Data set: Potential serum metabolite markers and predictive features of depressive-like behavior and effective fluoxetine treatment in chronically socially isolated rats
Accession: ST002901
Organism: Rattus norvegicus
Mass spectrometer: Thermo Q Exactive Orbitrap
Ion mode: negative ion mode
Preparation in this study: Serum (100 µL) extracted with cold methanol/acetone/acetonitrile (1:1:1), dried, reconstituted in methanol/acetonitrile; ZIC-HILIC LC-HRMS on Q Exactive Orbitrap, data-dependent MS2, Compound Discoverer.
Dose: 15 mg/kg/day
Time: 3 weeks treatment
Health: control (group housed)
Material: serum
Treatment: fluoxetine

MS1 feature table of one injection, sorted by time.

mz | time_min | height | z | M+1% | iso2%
384.9352 | 12.45 | 3.1e4 | - | - | -
292.9865 | 12.45 | 3.0e4 | - | - | -
394.8903 | 12.45 | 1.2e4 | - | - | -
180.9244 | 12.45 | 8.6e3 | - | - | -
162.0782 | 12.50 | 1.3e5 | - | - | -
307.1145 | 12.50 | 1.3e5 | - | - | -
129.9769 | 12.50 | 1.1e5 | - | - | -
308.0986 | 12.50 | 4.7e4 | - | - | -
360.9742 | 12.50 | 2.8e4 | - | - | -
452.9226 | 12.50 | 2.7e4 | - | - | -
230.0647 | 12.50 | 1.9e4 | - | - | -
375.1017 | 12.50 | 1.6e4 | - | - | -
295.0908 | 12.50 | 1.6e4 | - | - | -
148.9810 | 12.50 | 1.6e4 | - | - | -
121.0057 | 12.50 | 1.1e4 | - | - | -
201.0387 | 12.56 | 3.3e5 | 1 | 8 | -
174.0028 | 12.56 | 2.9e5 | - | - | -
89.0289 | 12.56 | 2.5e5 | - | - | -
227.1042 | 12.56 | 1.3e5 | 1 | 12 | -
146.9841 | 12.56 | 5.0e4 | - | - | -
351.0566 | 12.56 | 2.8e4 | - | - | -
373.1878 | 12.56 | 2.2e4 | - | - | -
428.9614 | 12.56 | 1.9e4 | - | - | -
238.9499 | 12.56 | 1.1e4 | - | - | -
496.9487 | 12.56 | 1.1e4 | - | - | -
163.9093 | 12.56 | 8.4e3 | - | - | -
269.0877 | 12.61 | 2.9e5 | - | - | -
71.0139 | 12.61 | 1.8e5 | - | - | -
128.9608 | 12.61 | 1.1e5 | - | - | -
400.1115 | 12.61 | 4.2e4 | - | - | -
858.4582 | 12.61 | 3.8e4 | 1 | 45 | -
281.1074 | 12.61 | 3.3e4 | - | - | -
247.0436 | 12.61 | 3.0e4 | - | - | -
99.9267 | 12.61 | 1.5e4 | - | - | -
277.0540 | 12.61 | 1.2e4 | - | - | -
128.0366 | 12.67 | 4.4e5 | 1 | 5 | -
225.0498 | 12.67 | 3.3e5 | - | - | -
118.0523 | 12.67 | 2.5e5 | - | - | -
141.0681 | 12.67 | 1.3e5 | - | - | -
422.1269 | 12.67 | 5.2e4 | - | - | -
300.1927 | 12.67 | 4.8e4 | - | - | -
171.9479 | 12.67 | 2.6e4 | - | - | -
378.2414 | 12.67 | 2.0e4 | - | - | -
139.0048 | 12.67 | 1.3e4 | - | - | -
130.9588 | 12.67 | 1.3e4 | - | - | -
123.0101 | 12.67 | 1.3e4 | - | - | -
142.9829 | 12.67 | 1.1e4 | - | - | -
147.0309 | 12.72 | 2.5e5 | - | - | -
86.0002 | 12.72 | 2.1e5 | - | - | -
310.0633 | 12.72 | 9.0e4 | - | - | -
243.9680 | 12.72 | 4.6e4 | - | - | -
89.0343 | 12.72 | 4.5e4 | - | - | -
187.0425 | 12.72 | 4.4e4 | - | - | -
175.0733 | 12.72 | 4.4e4 | - | - | -
89.0141 | 12.72 | 2.9e4 | - | - | -
267.0721 | 12.72 | 2.6e4 | - | - | -
234.0443 | 12.72 | 1.5e4 | - | - | -
167.0460 | 12.72 | 9.7e3 | - | - | -
149.9955 | 12.78 | 4.8e5 | - | - | -
75.0089 | 12.78 | 4.7e5 | - | - | -
235.9264 | 12.78 | 2.8e5 | - | - | -
175.0867 | 12.78 | 2.6e5 | - | - | -
133.0154 | 12.78 | 2.5e5 | - | - | -
132.0808 | 12.78 | 2.0e5 | - | - | -
71.0139 | 12.78 | 1.8e5 | - | - | -
157.0627 | 12.78 | 1.6e5 | - | - | -
210.0656 | 12.78 | 1.4e5 | - | - | -
220.0942 | 12.78 | 1.2e5 | - | - | -
320.0184 | 12.78 | 1.1e5 | - | - | -
187.9426 | 12.78 | 1.0e5 | - | - | -
221.0126 | 12.78 | 9.9e4 | - | - | -
361.0218 | 12.78 | 9.6e4 | - | - | -
114.0573 | 12.78 | 8.8e4 | - | - | -
264.1201 | 12.78 | 8.2e4 | - | - | -
439.1534 | 12.78 | 8.0e4 | - | - | -
274.0131 | 12.78 | 7.6e4 | - | - | -
232.9314 | 12.78 | 6.9e4 | - | - | -
259.0658 | 12.78 | 6.3e4 | - | - | -
212.0625 | 12.78 | 5.6e4 | - | - | -
286.1018 | 12.78 | 5.4e4 | - | - | -
229.9525 | 12.78 | 5.1e4 | - | - | -
129.0206 | 12.78 | 5.0e4 | - | - | -
362.8751 | 12.78 | 4.8e4 | - | - | -
203.9373 | 12.78 | 4.0e4 | - | - | -
177.0887 | 12.78 | 3.4e4 | - | - | -
155.0473 | 12.78 | 2.9e4 | - | - | -
148.9921 | 12.78 | 2.8e4 | - | - | -
152.0033 | 12.78 | 2.6e4 | - | - | -
354.1517 | 12.78 | 2.2e4 | - | - | -
293.0992 | 12.78 | 1.6e4 | - | - | -
118.0060 | 12.78 | 1.4e4 | - | - | -
568.3616 | 12.78 | 1.4e4 | - | - | -
121.0420 | 12.78 | 1.3e4 | - | - | -
77.0154 | 12.78 | 1.2e4 | - | - | -
232.9254 | 12.78 | 1.1e4 | - | - | -
286.0601 | 12.83 | 2.0e5 | 1 | 8 | -
89.0019 | 12.83 | 7.1e4 | - | - | -
378.0507 | 12.83 | 3.2e4 | - | - | -
171.0419 | 12.83 | 2.6e4 | - | - | -
284.1251 | 12.83 | 2.2e4 | - | - | -
226.0838 | 12.83 | 1.8e4 | - | - | -
186.0464 | 12.83 | 1.6e4 | - | - | -
187.0087 | 12.83 | 1.6e4 | - | - | -
201.0387 | 12.89 | 2.8e5 | - | - | -
307.0645 | 12.89 | 2.2e4 | - | - | -
250.0182 | 12.89 | 1.4e4 | - | - | -
118.0173 | 12.89 | 1.1e4 | - | - | -
234.0234 | 12.89 | 1.1e4 | - | - | -
162.0206 | 12.89 | 1.1e4 | - | - | -
94.0052 | 12.89 | 1.0e4 | - | - | -
132.8690 | 12.94 | 3.9e5 | - | - | -
632.2047 | 12.94 | 1.6e5 | 1 | 28 | -
832.8753 | 12.94 | 1.6e5 | 2 | 81 | -
97.0127 | 12.94 | 1.2e5 | - | - | -
89.0476 | 12.94 | 7.1e4 | - | - | -
529.7542 | 12.94 | 6.5e4 | 2 | 38 | -
270.0911 | 12.94 | 2.7e4 | - | - | -
540.3303 | 12.94 | 2.6e4 | - | - | -
175.0062 | 12.94 | 1.3e4 | - | - | -
595.2795 | 12.94 | 1.2e4 | - | - | -
123.0214 | 12.94 | 8.6e3 | - | - | -
268.0859 | 13.00 | 1.6e5 | - | - | -
178.0729 | 13.00 | 3.7e4 | - | - | -
280.0284 | 13.00 | 1.8e4 | - | - | -
227.0666 | 13.00 | 1.3e4 | - | - | -
233.0781 | 13.05 | 4.1e5 | 1 | 7 | -
303.1308 | 13.05 | 3.4e5 | - | - | -
296.0863 | 13.05 | 2.4e5 | - | - | -
401.2154 | 13.05 | 1.4e5 | - | - | -
549.1671 | 13.05 | 1.2e5 | - | - | -
364.0740 | 13.05 | 6.0e4 | - | - | -
255.0599 | 13.05 | 5.8e4 | - | - | -
220.0079 | 13.05 | 4.3e4 | - | - | -
266.0880 | 13.05 | 3.7e4 | - | - | -
325.1129 | 13.05 | 3.7e4 | - | - | -
154.9485 | 13.05 | 1.8e4 | - | - | -
240.9110 | 13.05 | 1.2e4 | - | - | -
697.3104 | 13.05 | 1.1e4 | - | - | -
153.0204 | 13.05 | 9.0e3 | - | - | -
334.0757 | 13.05 | 8.1e3 | - | - | -
188.0571 | 13.05 | 7.9e3 | - | - | -
75.0089 | 13.17 | 4.3e5 | - | - | -
131.0474 | 13.17 | 4.9e4 | - | - | -
236.0778 | 13.17 | 3.6e4 | - | - | -
384.9351 | 13.17 | 1.4e4 | - | - | -
428.9612 | 13.17 | 1.2e4 | - | - | -
191.9292 | 13.17 | 1.0e4 | - | - | -
192.9333 | 13.17 | 9.9e3 | - | - | -
174.0028 | 13.22 | 3.4e5 | - | - | -
86.0002 | 13.22 | 2.0e5 | - | - | -
293.0812 | 13.22 | 9.0e4 | - | - | -
129.9769 | 13.22 | 8.9e4 | - | - | -
157.8731 | 13.22 | 6.7e4 | - | - | -
645.8032 | 13.22 | 3.8e4 | 2 | 83 | -
316.9476 | 13.22 | 2.9e4 | - | - | -
218.9638 | 13.22 | 2.0e4 | - | - | -
309.1301 | 13.22 | 1.7e4 | - | - | -
360.9743 | 13.22 | 1.7e4 | - | - | -
326.9033 | 13.22 | 1.6e4 | - | - | -
201.0522 | 13.22 | 1.3e4 | - | - | -
163.9092 | 13.22 | 1.1e4 | - | - | -
116.0447 | 13.22 | 9.1e3 | - | - | -
180.9246 | 13.22 | 7.6e3 | - | - | -
155.8753 | 13.28 | 1.4e5 | - | - | -
178.8813 | 13.28 | 3.7e4 | - | - | -
91.0030 | 13.28 | 3.2e4 | - | - | -
92.9286 | 13.28 | 2.1e4 | - | - | -
312.1302 | 13.28 | 1.9e4 | - | - | -
180.8796 | 13.28 | 1.7e4 | - | - | -
166.0518 | 13.28 | 1.3e4 | - | - | -
78.9191 | 13.28 | 8.2e3 | - | - | -
299.9187 | 13.28 | 8.1e3 | - | - | -
170.9451 | 13.28 | 7.7e3 | - | - | -
129.0570 | 13.33 | 4.3e5 | - | - | -
135.9721 | 13.33 | 3.2e4 | - | - | -
336.1412 | 13.33 | 2.7e4 | - | - | -
259.0128 | 13.33 | 2.7e4 | - | - | -
89.0424 | 13.33 | 1.6e4 | - | - | -
205.0836 | 13.33 | 1.4e4 | - | - | -
191.9946 | 13.33 | 1.0e4 | - | - | -
75.9666 | 13.33 | 9.7e3 | - | - | -
97.0302 | 13.33 | 7.8e3 | - | - | -
222.0988 | 13.33 | 7.7e3 | - | - | -
75.0090 | 13.39 | 4.4e5 | - | - | -
135.0311 | 13.39 | 4.2e5 | - | - | -
275.0319 | 13.39 | 2.4e5 | - | - | -
648.1997 | 13.39 | 7.6e4 | - | - | -
215.0334 | 13.39 | 7.3e4 | - | - | -
124.0086 | 13.39 | 7.0e4 | - | - | -
89.0340 | 13.39 | 5.4e4 | - | - | -
314.0186 | 13.39 | 3.2e4 | - | - | -
262.9894 | 13.39 | 3.1e4 | - | - | -
121.0056 | 13.39 | 1.6e4 | - | - | -
306.9992 | 13.39 | 1.5e4 | - | - | -
296.0082 | 13.39 | 1.3e4 | - | - | -
308.9959 | 13.39 | 1.1e4 | - | - | -
258.0749 | 13.39 | 1.1e4 | - | - | -
96.9611 | 13.39 | 9.5e3 | - | - | -
146.9625 | 13.39 | 8.8e3 | - | - | -
123.0294 | 13.39 | 8.3e3 | - | - | -
132.0678 | 13.39 | 8.0e3 | - | - | -
666.3215 | 13.44 | 4.0e5 | 2 | 70 | -
696.3274 | 13.44 | 2.9e5 | 2 | 69 | -
239.0347 | 13.44 | 7.7e4 | - | - | -
89.0468 | 13.44 | 5.9e4 | - | - | -
286.1772 | 13.44 | 5.6e4 | - | - | -
260.0886 | 13.44 | 4.9e4 | - | - | -
591.2693 | 13.44 | 4.8e4 | 2 | 64 | -
241.1310 | 13.44 | 4.6e4 | - | - | -
147.0423 | 13.44 | 3.0e4 | - | - | -
217.0301 | 13.44 | 2.4e4 | - | - | -
300.1198 | 13.44 | 2.1e4 | - | - | -
607.2386 | 13.44 | 1.9e4 | - | - | -
610.7814 | 13.44 | 1.0e4 | - | - | -
127.9406 | 13.44 | 9.8e3 | - | - | -
164.8371 | 13.44 | 7.5e3 | - | - | -
174.0570 | 13.44 | 7.5e3 | - | - | -
101.0254 | 13.50 | 4.6e5 | - | - | -
188.9870 | 13.50 | 4.9e4 | - | - | -
128.8794 | 13.50 | 1.2e4 | - | - | -
677.8136 | 13.50 | 1.1e4 | - | - | -
94.9257 | 13.50 | 1.1e4 | - | - | -
157.0375 | 13.50 | 8.6e3 | - | - | -
61.9882 | 13.55 | 4.7e5 | - | - | -
89.0138 | 13.55 | 4.0e4 | - | - | -
652.7846 | 13.55 | 4.0e4 | 2 | 69 | -
657.7617 | 13.55 | 3.5e4 | 2 | 60 | -
70.0908 | 13.55 | 3.2e4 | - | - | -
162.8401 | 13.55 | 2.7e4 | - | - | -
109.0307 | 13.55 | 1.3e4 | - | - | -
129.9374 | 13.55 | 8.7e3 | - | - | -
172.8686 | 13.55 | 8.4e3 | - | - | -
70.0902 | 13.55 | 7.9e3 | - | - | -
129.0570 | 13.61 | 3.9e5 | - | - | -
641.7939 | 13.61 | 1.5e5 | 2 | 66 | -
307.1147 | 13.61 | 3.1e4 | - | - | -
162.8950 | 13.61 | 2.4e4 | - | - | -
161.0577 | 13.61 | 2.0e4 | - | - | -
77.0155 | 13.61 | 1.2e4 | - | - | -
180.9185 | 13.61 | 1.2e4 | - | - | -
786.8552 | 13.67 | 3.2e4 | - | - | -
160.8431 | 13.67 | 2.7e4 | - | - | -
111.0101 | 13.67 | 1.9e4 | - | - | -
323.1460 | 13.67 | 1.5e4 | - | - | -
165.0315 | 13.67 | 1.1e4 | - | - | -
868.8964 | 13.67 | 9.2e3 | - | - | -
172.0625 | 13.67 | 8.0e3 | - | - | -
101.0254 | 13.72 | 5.1e5 | - | - | -
75.0089 | 13.72 | 4.8e5 | - | - | -
132.8691 | 13.72 | 4.5e5 | - | - | -
91.0292 | 13.72 | 3.0e5 | - | - | -
146.9671 | 13.72 | 2.6e5 | - | - | -
86.0002 | 13.72 | 2.0e5 | - | - | -
71.0139 | 13.72 | 1.4e5 | - | - | -
73.9707 | 13.72 | 1.3e5 | - | - | -
129.0206 | 13.72 | 5.7e4 | - | - | -
242.0521 | 13.72 | 4.8e4 | - | - | -
72.9932 | 13.72 | 4.3e4 | - | - | -
119.9483 | 13.72 | 4.0e4 | - | - | -
178.9212 | 13.72 | 3.3e4 | - | - | -
144.9605 | 13.72 | 3.2e4 | - | - | -
292.9865 | 13.72 | 2.9e4 | - | - | -
160.8979 | 13.72 | 2.4e4 | - | - | -
197.0229 | 13.72 | 2.0e4 | - | - | -
115.0221 | 13.72 | 1.9e4 | - | - | -
119.0264 | 13.72 | 1.9e4 | - | - | -
211.9141 | 13.72 | 1.8e4 | - | - | -
110.9866 | 13.72 | 1.8e4 | - | - | -
197.9639 | 13.72 | 1.7e4 | - | - | -
89.0072 | 13.72 | 1.6e4 | - | - | -
340.9603 | 13.72 | 1.4e4 | - | - | -
117.9300 | 13.72 | 1.4e4 | - | - | -
337.0130 | 13.72 | 1.3e4 | - | - | -
171.9874 | 13.72 | 1.2e4 | - | - | -
171.0672 | 13.72 | 1.2e4 | - | - | -
384.9354 | 13.72 | 1.2e4 | - | - | -
126.9063 | 13.72 | 1.1e4 | - | - | -
204.9446 | 13.72 | 9.0e3 | - | - | -
163.0411 | 13.72 | 8.2e3 | - | - | -
121.0723 | 13.72 | 8.1e3 | - | - | -
125.0369 | 13.72 | 7.7e3 | - | - | -
61.9883 | 13.78 | 4.8e5 | - | - | -
89.0026 | 13.78 | 9.3e4 | - | - | -
126.0209 | 13.78 | 3.7e4 | - | - | -
158.9795 | 13.78 | 2.7e4 | - | - | -
324.9239 | 13.78 | 1.3e4 | - | - | -
180.0787 | 13.78 | 1.3e4 | - | - | -
166.0519 | 13.78 | 8.1e3 | - | - | -
153.0316 | 13.83 | 1.0e4 | - | - | -
333.0593 | 13.89 | 1.9e5 | - | - | -
89.0472 | 13.89 | 8.9e4 | - | - | -
506.0631 | 13.89 | 1.4e4 | - | - | -
199.0232 | 13.89 | 1.3e4 | - | - | -
149.9955 | 13.94 | 5.0e5 | - | - | -
75.0090 | 13.94 | 4.4e5 | - | - | -
135.0312 | 13.94 | 3.7e5 | - | - | -
559.2038 | 13.94 | 3.4e5 | 1 | 18 | -
356.0987 | 13.94 | 7.4e4 | - | - | -
89.0017 | 13.94 | 6.4e4 | - | - | -
319.0911 | 13.94 | 5.9e4 | - | - | -
168.0440 | 13.94 | 4.6e4 | - | - | -
251.0773 | 13.94 | 4.2e4 | - | - | -
294.0691 | 13.94 | 3.9e4 | - | - | -
129.0205 | 13.94 | 3.8e4 | - | - | -
75.5269 | 13.94 | 3.8e4 | - | - | -
130.0602 | 13.94 | 3.5e4 | - | - | -
78.9580 | 13.94 | 3.2e4 | - | - | -
247.0436 | 13.94 | 2.9e4 | - | - | -
759.3537 | 13.94 | 2.7e4 | - | - | -
152.9970 | 13.94 | 2.4e4 | - | - | -
414.1146 | 13.94 | 1.9e4 | - | - | -
171.0074 | 13.94 | 1.9e4 | - | - | -
360.0596 | 13.94 | 1.5e4 | - | - | -
188.9213 | 13.94 | 1.1e4 | - | - | -
277.0538 | 13.94 | 1.1e4 | - | - | -
763.1677 | 13.94 | 9.7e3 | - | - | -
173.9634 | 13.94 | 8.6e3 | - | - | -
370.0883 | 14.00 | 3.1e5 | 1 | 10 | -
346.1271 | 14.00 | 1.9e5 | 1 | 16 | -
627.1917 | 14.00 | 9.2e4 | - | - | -
292.0723 | 14.00 | 8.6e4 | - | - | -
438.0755 | 14.00 | 5.6e4 | - | - | -
163.9092 | 14.00 | 3.1e4 | - | - | -
695.1786 | 14.00 | 2.7e4 | - | - | -
402.0258 | 14.00 | 2.5e4 | - | - | -
186.9236 | 14.00 | 2.3e4 | - | - | -
671.2183 | 14.00 | 1.7e4 | - | - | -
165.9069 | 14.00 | 1.6e4 | - | - | -
233.1548 | 14.00 | 1.3e4 | - | - | -
118.0061 | 14.00 | 1.3e4 | - | - | -
77.0156 | 14.00 | 9.9e3 | - | - | -
156.0062 | 14.00 | 9.8e3 | - | - | -
164.0363 | 14.00 | 7.9e3 | - | - | -
201.0387 | 14.05 | 4.9e5 | 1 | 6 | -
448.0316 | 14.05 | 2.3e4 | - | - | -
261.0590 | 14.05 | 1.4e4 | - | - | -
112.0054 | 14.05 | 1.3e4 | - | - | -
141.0569 | 14.05 | 7.7e3 | - | - | -
129.0570 | 14.11 | 4.3e5 | - | - | -
75.0090 | 14.11 | 4.1e5 | - | - | -
146.9397 | 14.11 | 2.9e5 | 1 | 2 | -
269.0877 | 14.11 | 2.7e5 | - | - | -
155.8752 | 14.11 | 2.1e5 | - | - | -
157.8730 | 14.11 | 9.7e4 | - | - | -
661.3055 | 14.11 | 7.0e4 | 2 | 66 | -
178.8813 | 14.11 | 3.3e4 | - | - | -
159.8704 | 14.11 | 2.8e4 | - | - | -
124.0085 | 14.11 | 2.5e4 | - | - | -
180.9004 | 14.11 | 2.3e4 | - | - | -
482.1021 | 14.11 | 1.8e4 | - | - | -
581.7697 | 14.11 | 1.6e4 | - | - | -
195.9926 | 14.11 | 1.6e4 | - | - | -
204.0486 | 14.11 | 1.6e4 | - | - | -
747.3476 | 14.11 | 1.5e4 | 2 | 77 | -
180.9245 | 14.11 | 1.5e4 | - | - | -
98.9078 | 14.11 | 1.4e4 | - | - | -
152.0032 | 14.11 | 1.2e4 | - | - | -
94.0055 | 14.11 | 1.0e4 | - | - | -
132.8690 | 14.16 | 4.9e5 | - | - | -
134.8662 | 14.16 | 3.6e5 | - | - | -
136.8643 | 14.16 | 1.5e5 | - | - | -
129.0206 | 14.16 | 3.6e4 | - | - | -
138.8613 | 14.16 | 2.5e4 | - | - | -
238.9498 | 14.16 | 1.3e4 | - | - | -
180.8795 | 14.16 | 1.1e4 | - | - | -
145.0995 | 14.16 | 8.2e3 | - | - | -
711.8293 | 14.22 | 1.2e5 | 2 | 76 | -
326.9032 | 14.22 | 1.4e4 | - | - | -
337.0128 | 14.22 | 1.1e4 | - | - | -
187.0087 | 14.22 | 1.1e4 | - | - | -
176.8440 | 14.22 | 8.7e3 | - | - | -
334.8795 | 14.22 | 7.9e3 | - | - | -
234.0234 | 14.22 | 7.9e3 | - | - | -
308.9961 | 14.22 | 7.7e3 | - | - | -
237.0554 | 14.27 | 7.4e4 | - | - | -
428.9613 | 14.27 | 9.5e3 | - | - | -
112.0166 | 14.33 | 1.5e4 | - | - | -
186.0463 | 14.33 | 9.6e3 | - | - | -
128.9343 | 14.38 | 2.2e5 | - | - | -
146.9841 | 14.38 | 5.1e4 | - | - | -
221.0127 | 14.38 | 4.2e4 | - | - | -
262.9892 | 14.38 | 1.9e4 | - | - | -
324.9237 | 14.38 | 1.7e4 | - | - | -
112.9838 | 14.38 | 1.5e4 | - | - | -
256.9367 | 14.38 | 1.0e4 | - | - | -
127.0047 | 14.38 | 8.9e3 | - | - | -
123.0294 | 14.38 | 8.7e3 | - | - | -
152.0363 | 14.38 | 8.5e3 | - | - | -
227.1154 | 14.44 | 5.1e5 | 1 | 8 | -
137.0255 | 14.44 | 1.1e5 | - | - | -
294.1127 | 14.44 | 5.8e4 | - | - | -
292.9866 | 14.44 | 2.0e4 | - | - | -
581.2826 | 14.44 | 1.8e4 | - | - | -
191.9291 | 14.44 | 1.2e4 | - | - | -
77.0155 | 14.44 | 1.1e4 | - | - | -
342.9569 | 14.44 | 1.1e4 | - | - | -
126.9063 | 14.44 | 1.0e4 | - | - | -
384.9353 | 14.44 | 9.1e3 | - | - | -
280.0284 | 14.44 | 8.6e3 | - | - | -
299.9187 | 14.44 | 8.4e3 | - | - | -
